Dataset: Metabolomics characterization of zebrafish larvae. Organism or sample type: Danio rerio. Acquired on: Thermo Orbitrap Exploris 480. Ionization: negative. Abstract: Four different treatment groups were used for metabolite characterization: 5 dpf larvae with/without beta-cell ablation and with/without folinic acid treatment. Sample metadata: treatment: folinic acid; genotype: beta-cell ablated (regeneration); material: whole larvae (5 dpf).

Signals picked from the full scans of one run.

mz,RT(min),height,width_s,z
480.239,2.93,8.1e4,5,-
505.183,2.93,7.5e4,5,-
257.049,2.95,2.9e5,18,-
278.089,2.95,2.6e5,13,-
96.970,2.95,1.9e5,24,-
282.062,2.95,6.8e4,4,-
170.021,2.96,5.2e5,20,-
214.028,2.96,1.6e5,10,-
357.110,2.96,1.2e5,6,-
343.206,2.96,1.2e5,5,-
200.129,2.96,1.1e5,12,-
140.047,2.96,6.9e4,14,-
158.893,2.96,6.4e4,6,-
106.986,2.96,6.3e4,31,-
266.070,2.96,5.9e4,5,-
332.045,2.97,5.9e5,12,1
215.020,2.97,4.3e5,91,-
134.061,2.97,2.8e5,14,1
270.008,2.97,1.4e5,12,-
184.036,2.97,1.0e5,8,-
302.034,2.97,9.6e4,12,-
246.038,2.98,1.8e5,13,-
117.056,3.00,3.8e5,5,-
99.009,3.01,1.3e5,8,-
181.122,3.01,1.1e5,15,-
201.088,3.01,6.4e4,23,-
400.307,3.03,1.9e5,15,-
288.929,3.03,1.0e5,18,-
286.003,3.05,2.1e5,21,-
117.929,3.05,1.0e5,43,-
371.044,3.05,8.2e4,22,-
248.096,3.05,7.1e4,21,-
85.030,3.06,4.6e5,8,-
87.045,3.06,2.1e5,15,-
99.009,3.06,2.0e5,3,-
848.544,3.06,1.3e5,16,-
127.001,3.06,1.2e5,36,-
284.934,3.06,8.9e4,30,-
861.549,3.07,3.9e5,15,1
277.156,3.07,3.3e5,6,1
744.518,3.07,3.3e5,22,1
389.055,3.07,2.5e5,35,-
172.958,3.07,1.1e5,9,-
888.564,3.07,1.1e5,26,-
838.553,3.07,1.0e5,38,-
305.052,3.07,8.7e4,25,-
158.082,3.07,8.1e4,20,-
297.280,3.07,8.1e4,8,-
273.128,3.08,4.2e5,27,1
224.060,3.08,3.2e5,17,-
786.529,3.08,1.5e5,20,-
144.923,3.08,9.5e4,34,-
291.018,3.08,9.1e4,29,-
165.041,3.08,9.0e4,21,-
91.004,3.08,6.8e4,36,-
232.925,3.08,6.5e4,6,-
119.035,3.09,1.3e5,33,-
179.038,3.09,1.1e5,34,-
240.871,3.09,7.1e4,29,-
94.981,3.11,3.2e5,3,-
239.060,3.13,7.0e4,23,-
229.029,3.15,1.3e5,16,-
248.005,3.15,1.1e5,36,-
339.088,3.15,6.4e4,30,-
151.040,3.16,1.7e5,29,-
302.945,3.16,7.1e4,27,-
164.035,3.19,2.2e5,24,-
313.079,3.19,1.8e5,19,1
284.992,3.19,8.4e4,14,-
730.467,3.19,8.0e4,8,-
274.039,3.19,7.0e4,15,-
802.671,3.19,6.3e4,15,-
99.009,3.20,2.4e5,9,-
141.019,3.21,4.3e5,61,-
308.062,3.22,9.3e4,24,-
344.040,3.22,6.0e4,16,-
280.997,3.23,3.0e5,16,-
194.906,3.24,1.1e5,25,-
170.997,3.25,4.3e5,20,-
282.252,3.25,7.3e4,34,-
325.311,3.25,6.4e4,18,-
190.055,3.26,4.1e5,49,1
331.034,3.26,3.6e5,17,-
96.977,3.26,7.6e4,14,-
280.031,3.30,2.1e5,31,-
313.024,3.30,1.5e5,16,-
118.059,3.30,6.0e4,29,-
160.935,3.31,7.8e4,41,-
184.001,3.32,2.6e5,46,-
176.039,3.32,8.3e4,36,-
228.945,3.32,8.1e4,21,-
122.073,3.32,5.9e4,31,-
119.017,3.33,6.0e4,38,-
320.956,3.34,1.4e5,15,-
114.936,3.34,6.6e4,32,-
137.986,3.36,8.5e4,40,-
403.070,3.36,8.2e4,17,-
85.030,3.37,5.3e5,10,-
298.042,3.37,1.3e5,34,-
421.081,3.37,9.1e4,30,-
830.611,3.37,8.3e4,31,-
863.564,3.38,1.6e5,27,-
88.004,3.39,4.1e5,20,-
140.986,3.39,3.7e5,50,-
186.031,3.39,2.0e5,154,-
775.549,3.39,1.6e5,21,1
165.023,3.39,1.1e5,35,-
260.041,3.39,9.2e4,25,-
132.046,3.40,2.3e5,18,-
829.608,3.40,1.4e5,29,-
348.076,3.40,1.2e5,22,-
335.099,3.40,9.5e4,19,-
105.038,3.40,7.9e4,30,-
395.047,3.40,7.5e4,12,-
832.607,3.40,7.3e4,28,-
173.082,3.40,7.2e4,35,-
323.019,3.40,7.0e4,20,-
352.013,3.41,1.5e5,13,-
197.032,3.41,1.4e5,26,-
95.025,3.42,2.8e5,41,-
311.296,3.42,2.7e5,15,-
613.333,3.42,1.3e5,14,1
321.083,3.42,9.1e4,27,-
137.044,3.42,7.4e4,15,-
399.093,3.42,7.1e4,20,-
456.115,3.42,6.2e4,14,-
187.013,3.44,6.8e4,46,-
120.020,3.45,5.9e4,27,-
88.004,3.47,4.2e5,8,-
199.025,3.47,2.4e5,35,-
312.299,3.47,6.7e4,14,-
612.330,3.48,4.0e5,12,-
788.545,3.48,3.5e5,26,1
566.346,3.48,2.7e5,11,1
626.346,3.48,2.2e5,13,1
580.362,3.48,1.6e5,17,-
470.130,3.48,9.6e4,17,1
438.104,3.48,9.0e4,14,-
174.982,3.48,7.3e4,103,-
609.331,3.49,6.1e5,16,1
106.041,3.49,1.8e5,33,-
337.311,3.52,6.8e4,13,-
212.065,3.53,1.2e5,56,-
153.869,3.53,1.2e5,14,-
216.024,3.53,8.0e4,22,-
99.009,3.54,6.7e5,10,-
563.347,3.54,4.9e5,23,-
135.895,3.54,4.1e5,36,-
117.019,3.54,1.9e5,35,-
214.028,3.54,1.8e5,12,-
254.093,3.54,1.2e5,22,-
252.105,3.55,7.2e4,18,-
244.985,3.55,5.9e4,43,-
104.025,3.56,3.0e5,17,-
120.032,3.56,2.5e5,5,-
221.030,3.56,2.2e5,31,-
132.900,3.56,1.7e5,25,-
137.892,3.56,1.4e5,35,-
129.019,3.57,3.0e5,41,-
93.021,3.57,1.4e5,3,-
130.957,3.58,3.9e5,37,-
864.569,3.59,7.0e4,27,-
158.871,3.59,6.9e4,8,-
514.307,3.59,6.4e4,8,-
315.075,3.61,1.0e5,16,-
220.986,3.62,4.5e5,30,-
123.902,3.62,2.5e5,71,-
96.922,3.62,7.3e4,22,-
95.014,3.63,8.5e4,23,-
92.928,3.64,5.1e5,9,-
604.296,3.64,4.7e5,12,1
215.129,3.64,2.6e5,19,-
363.105,3.64,2.3e5,15,-
167.837,3.64,2.0e5,18,-
860.500,3.64,1.9e5,13,1
175.001,3.64,1.2e5,36,-
256.013,3.64,9.4e4,25,-
552.310,3.64,6.9e4,14,-
329.055,3.64,6.8e4,12,-
603.305,3.65,5.4e5,12,-
254.015,3.65,3.0e5,33,-
576.286,3.65,2.1e5,12,-
218.970,3.65,1.8e5,16,-
582.334,3.65,1.1e5,8,-
374.301,3.65,9.7e4,14,-
259.057,3.65,9.4e4,29,-
135.043,3.65,7.3e4,11,-
373.307,3.65,7.3e4,14,-
208.098,3.65,5.9e4,19,-
104.025,3.66,3.2e5,28,-
293.055,3.66,2.6e5,16,1
559.316,3.66,2.2e5,8,-
526.293,3.66,8.5e4,14,1
586.343,3.67,2.1e5,7,1
564.352,3.67,1.3e5,22,-
591.378,3.67,1.1e5,11,1
208.935,3.68,2.6e5,20,-
277.007,3.68,9.3e4,25,-
342.906,3.68,7.0e4,10,-
94.925,3.70,3.6e5,28,-
450.299,3.70,8.4e4,7,-
364.098,3.71,5.2e5,14,1
92.928,3.71,4.9e5,18,-
269.007,3.71,4.0e5,27,-
565.362,3.71,3.5e5,9,-
372.304,3.71,2.6e5,15,-
277.060,3.71,2.3e5,18,-
464.315,3.71,2.1e5,8,-
185.004,3.71,1.9e5,27,-
332.059,3.71,1.5e5,9,-
222.983,3.71,1.4e5,30,-
100.934,3.71,1.1e5,14,-
862.503,3.71,1.1e5,12,-
163.040,3.71,1.0e5,26,-
823.581,3.71,9.3e4,18,1
220.070,3.71,8.8e4,21,-
247.038,3.71,8.6e4,17,-
562.335,3.71,8.5e4,12,-
144.923,3.71,8.4e4,11,-
542.302,3.71,8.1e4,18,-
577.290,3.71,8.0e4,14,-
250.996,3.71,7.4e4,28,-
570.333,3.71,6.2e4,8,-
568.362,3.72,1.0e5,9,-
572.350,3.72,8.4e4,8,-
578.282,3.72,7.4e4,11,-
614.378,3.72,6.2e4,9,-
183.007,3.75,4.4e5,22,-
173.004,3.75,3.3e5,40,-
538.335,3.75,3.2e5,14,-
241.030,3.75,2.9e5,30,-
525.282,3.75,2.7e5,15,-
822.578,3.75,2.0e5,27,-
612.380,3.75,1.9e5,12,1
243.027,3.75,1.4e5,29,-
279.057,3.75,1.1e5,7,-
782.476,3.75,8.5e4,12,1
569.364,3.75,6.5e4,4,-
222.091,3.75,6.2e4,7,-
544.318,3.76,5.7e5,11,1
554.345,3.76,2.6e5,16,1
582.377,3.76,1.1e5,7,-
566.368,3.76,9.8e4,9,-
541.333,3.76,9.2e4,13,1
132.946,3.76,8.3e4,18,-
588.261,3.76,7.8e4,16,-
132.868,3.79,2.6e5,25,-
540.331,3.80,2.5e5,20,-
588.362,3.80,6.5e4,9,-
139.004,3.80,6.2e4,53,-
551.347,3.80,6.1e4,9,-
539.337,3.81,6.6e4,12,-
586.366,3.82,1.3e5,9,-
96.988,3.82,6.2e4,5,-
134.865,3.83,1.8e5,26,-
504.309,3.83,7.3e4,10,-
80.975,3.84,3.6e5,18,-
136.863,3.84,8.5e4,22,-
196.029,3.84,7.9e4,11,-
506.325,3.85,5.8e5,8,1
358.017,3.85,3.4e5,21,-
158.939,3.85,2.8e5,14,-
217.028,3.85,1.6e5,27,1
257.064,3.85,1.4e5,23,-
103.015,3.85,1.1e5,21,-
177.023,3.85,9.5e4,32,-
492.346,3.85,7.4e4,10,-
94.991,3.85,7.3e4,18,-
179.860,3.85,6.5e4,13,-
124.991,3.86,2.1e5,3,-
528.286,3.86,1.9e5,14,1
82.972,3.86,1.9e5,18,-
72.943,3.86,1.2e5,15,-
195.976,3.86,9.5e4,14,-
70.946,3.88,1.3e5,5,-
142.973,3.88,1.0e5,14,-
659.057,3.88,1.0e5,15,-
193.979,3.88,7.7e4,11,-
291.018,3.90,1.6e5,9,-
140.976,3.90,1.3e5,11,-
516.286,3.90,1.2e5,9,-
838.513,3.90,1.1e5,9,-
492.310,3.90,7.2e4,7,-
124.991,3.91,5.3e5,3,-
85.029,3.91,4.0e5,7,-
516.323,3.91,2.4e5,6,-
286.003,3.91,2.1e5,10,-
180.860,3.91,2.0e5,23,-
194.906,3.91,1.6e5,21,-
343.072,3.91,1.4e5,5,-
174.861,3.91,1.3e5,20,-
177.860,3.91,1.3e5,24,-
498.263,3.91,1.2e5,11,-
176.859,3.91,1.2e5,22,-
210.932,3.91,1.1e5,19,-
100.934,3.91,1.0e5,4,-
167.035,3.91,9.3e4,9,-
182.862,3.91,8.0e4,25,-
279.004,3.91,6.9e4,26,-
333.048,3.91,6.9e4,5,-
193.035,3.92,7.7e4,5,-
302.034,3.92,6.8e4,9,-
195.044,3.92,6.1e4,12,-
300.040,3.93,1.5e5,6,-
183.056,3.93,1.3e5,12,-
178.859,3.93,1.2e5,22,-
314.066,3.93,1.1e5,7,-
518.320,3.93,8.5e4,6,-
640.411,3.93,8.2e4,5,-
808.492,3.94,6.3e5,18,1
278.090,3.94,5.8e5,26,1
887.519,3.94,5.0e5,14,1
152.002,3.94,4.9e5,7,-
332.045,3.94,4.9e5,6,-
79.030,3.94,4.7e5,7,-
508.341,3.94,3.7e5,6,1
466.294,3.94,3.5e5,7,1
111.020,3.94,3.4e5,19,-
494.325,3.94,3.3e5,5,1
256.988,3.94,3.2e5,9,-
277.096,3.94,3.0e5,23,-
166.018,3.94,2.8e5,14,-
169.834,3.94,2.8e5,8,-
201.004,3.94,2.7e5,41,-
223.001,3.94,2.6e5,30,-
260.051,3.94,2.5e5,27,-
199.011,3.94,2.2e5,9,-
479.297,3.94,2.2e5,8,-
192.067,3.94,2.0e5,5,-
221.081,3.94,1.9e5,25,-
328.045,3.94,1.7e5,7,-
476.278,3.94,1.6e5,9,1
115.004,3.94,1.5e5,5,-
171.832,3.94,1.5e5,9,-
268.023,3.94,1.4e5,6,-
210.077,3.94,1.4e5,7,-
234.063,3.94,1.3e5,26,-
502.270,3.94,1.3e5,7,-
251.081,3.94,1.3e5,8,-
329.055,3.94,1.2e5,5,-
236.981,3.94,1.1e5,7,-
254.045,3.94,1.1e5,5,-
87.020,3.94,1.0e5,9,-
71.014,3.94,1.0e5,30,-
224.998,3.94,9.9e4,6,-
205.035,3.94,9.8e4,11,-
344.907,3.94,9.6e4,6,-
461.114,3.94,8.9e4,9,-
269.060,3.94,8.7e4,8,-
534.357,3.94,8.4e4,7,-
178.087,3.94,7.9e4,9,-
338.908,3.94,7.6e4,3,-
279.039,3.94,7.5e4,12,-
190.039,3.94,7.4e4,21,-
302.066,3.94,7.3e4,9,-
241.012,3.94,6.9e4,19,-
341.907,3.94,6.9e4,4,-
182.857,3.94,6.8e4,23,-
342.906,3.94,6.6e4,5,-
220.971,3.94,6.6e4,29,-
523.352,3.94,6.5e4,6,-
208.098,3.94,6.4e4,8,-
110.000,3.94,6.2e4,92,-
173.046,3.94,6.1e4,9,-
275.104,3.94,6.0e4,9,-
258.054,3.95,6.1e5,28,-
233.030,3.95,4.7e5,35,-
356.099,3.95,4.5e5,27,1
273.128,3.95,3.9e5,16,1
186.114,3.95,3.5e5,19,-
441.080,3.95,2.6e5,5,1
180.067,3.95,1.7e5,17,-
242.123,3.95,1.6e5,29,-
232.048,3.95,1.6e5,22,-
257.025,3.95,1.6e5,35,-
373.078,3.95,1.1e5,17,-
183.016,3.95,1.0e5,17,-
208.061,3.95,8.8e4,16,-
371.105,3.95,8.8e4,9,-
438.104,3.95,8.2e4,9,-
168.037,3.95,8.0e4,20,-
538.268,3.95,7.6e4,5,-
352.013,3.95,7.6e4,13,-
617.273,3.95,6.3e4,12,-
864.521,3.95,6.0e4,6,-
223.074,3.95,5.9e4,27,-
132.954,3.97,1.5e5,37,-
112.999,3.97,1.0e5,16,-
505.183,3.98,6.3e4,8,-
255.028,3.99,4.6e5,36,-
153.086,3.99,3.8e5,45,-
210.044,3.99,2.7e5,13,-
116.024,3.99,1.7e5,18,-
470.130,3.99,1.1e5,9,-
316.167,3.99,6.3e4,12,-
112.015,3.99,6.2e4,22,-
137.036,4.00,4.1e5,9,-
154.026,4.00,3.8e5,12,-
187.024,4.00,2.5e5,62,-
138.067,4.00,1.6e5,45,-
